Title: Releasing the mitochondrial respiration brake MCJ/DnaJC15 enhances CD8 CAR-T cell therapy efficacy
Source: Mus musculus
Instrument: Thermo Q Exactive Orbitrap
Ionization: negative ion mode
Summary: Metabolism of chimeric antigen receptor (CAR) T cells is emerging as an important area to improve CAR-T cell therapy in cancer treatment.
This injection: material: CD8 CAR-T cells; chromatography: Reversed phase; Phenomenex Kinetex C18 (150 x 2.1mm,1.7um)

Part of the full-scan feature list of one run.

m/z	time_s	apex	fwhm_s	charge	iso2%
146.867	36	6.2e5	2	-	-
145.963	36	1.5e6	5	-	-
146.046	36	9.2e6	4	1	-
94.925	36	1.5e6	3	-	-
132.030	37	7.2e6	4	1	1
88.988	37	4.3e6	4	1	1
425.081	37	6.6e5	5	1	7
324.094	37	6.2e5	4	1	-
162.839	37	6.9e5	1	-	-
146.867	38	2.0e6	2	-	-
144.870	38	1.8e6	2	-	-
166.835	38	1.7e6	5	-	-
128.892	38	8.3e5	2	1	96
216.099	39	1.3e7	1	1	1
165.837	39	7.9e6	5	-	-
163.840	39	7.8e6	5	-	-
162.842	39	5.1e6	5	1	82
92.928	39	3.4e6	5	-	-
343.995	39	3.3e6	2	1	-
167.834	39	2.5e6	5	-	-
104.035	39	1.4e6	1	-	-
168.832	39	8.6e5	5	-	-
155.911	39	7.9e5	1	1	77
148.864	39	7.3e5	2	-	-
208.935	39	8.1e6	1	-	-
92.928	39	7.8e6	1	-	-
145.062	39	3.6e6	1	1	-
210.932	39	3.3e6	1	-	-
124.007	39	2.2e6	2	-	-
160.842	39	1.8e6	2	-	-
162.839	39	1.7e6	1	1	-
286.912	39	1.3e6	1	-	-
128.035	39	1.0e6	3	-	-
135.030	39	9.8e5	2	-	-
131.046	39	9.0e5	1	-	-
166.837	39	8.7e5	6	-	-
197.808	39	8.3e5	1	1	52
209.934	39	8.2e5	1	-	-
172.958	39	6.9e5	1	-	-
215.033	39	2.8e7	1	1	33
94.925	39	1.1e7	2	-	-
102.957	39	2.1e6	1	-	-
274.058	39	1.1e6	1	-	-
181.966	39	8.1e5	2	-	-
119.947	39	7.7e5	1	-	-
195.811	39	6.8e5	2	-	-
92.928	39	1.8e7	1	-	-
268.801	39	8.7e6	1	-	-
270.798	39	5.5e6	1	-	-
266.804	39	5.2e6	1	-	-
326.760	39	3.1e6	1	-	-
328.757	39	2.6e6	1	-	-
210.842	39	2.4e6	1	-	-
150.887	39	2.2e6	1	-	-
104.954	39	2.2e6	1	-	-
96.922	39	2.1e6	1	-	-
384.718	39	1.7e6	1	-	-
272.795	39	1.7e6	1	-	-
324.763	39	1.7e6	1	-	-
208.845	39	1.6e6	1	-	-
212.839	39	1.2e6	1	-	-
154.881	39	7.8e5	1	-	-
217.048	39	7.2e5	2	-	-
174.956	39	6.9e5	2	-	-
295.050	40	5.7e6	2	1	37
278.830	40	2.4e6	1	-	-
276.833	40	1.8e6	1	-	-
353.009	40	1.4e6	1	-	-
280.827	40	1.2e6	2	-	-
355.006	40	1.1e6	1	-	-
410.967	40	8.9e5	1	-	-
110.976	40	8.1e5	1	-	-
470.925	40	6.8e5	3	-	-
344.820	40	6.6e5	1	-	-
203.020	40	6.6e5	2	-	-
237.091	40	2.6e7	2	1	4
179.056	40	1.0e7	1	1	-
225.062	40	3.8e6	2	1	-
286.862	40	3.0e6	1	-	-
181.072	40	3.0e6	1	-	-
288.859	40	2.7e6	1	-	-
230.900	40	1.7e6	1	-	-
145.963	40	1.5e6	4	-	-
417.155	40	1.3e6	1	-	-
220.871	40	1.2e6	1	-	-
422.836	40	1.1e6	1	-	-
218.874	40	1.1e6	1	-	-
101.024	40	1.1e6	2	-	-
356.846	40	1.1e6	1	-	-
354.849	40	1.1e6	1	-	-
87.009	40	1.0e6	2	-	-
424.834	40	1.0e6	1	-	-
482.792	40	8.7e5	1	-	-
116.972	40	7.7e5	2	-	-
550.780	40	7.7e5	1	-	-
346.817	40	7.3e5	1	-	-
290.856	40	7.3e5	1	-	-
414.805	40	6.3e5	1	-	-
112.986	40	3.8e7	2	-	-
305.079	40	7.4e6	2	1	4
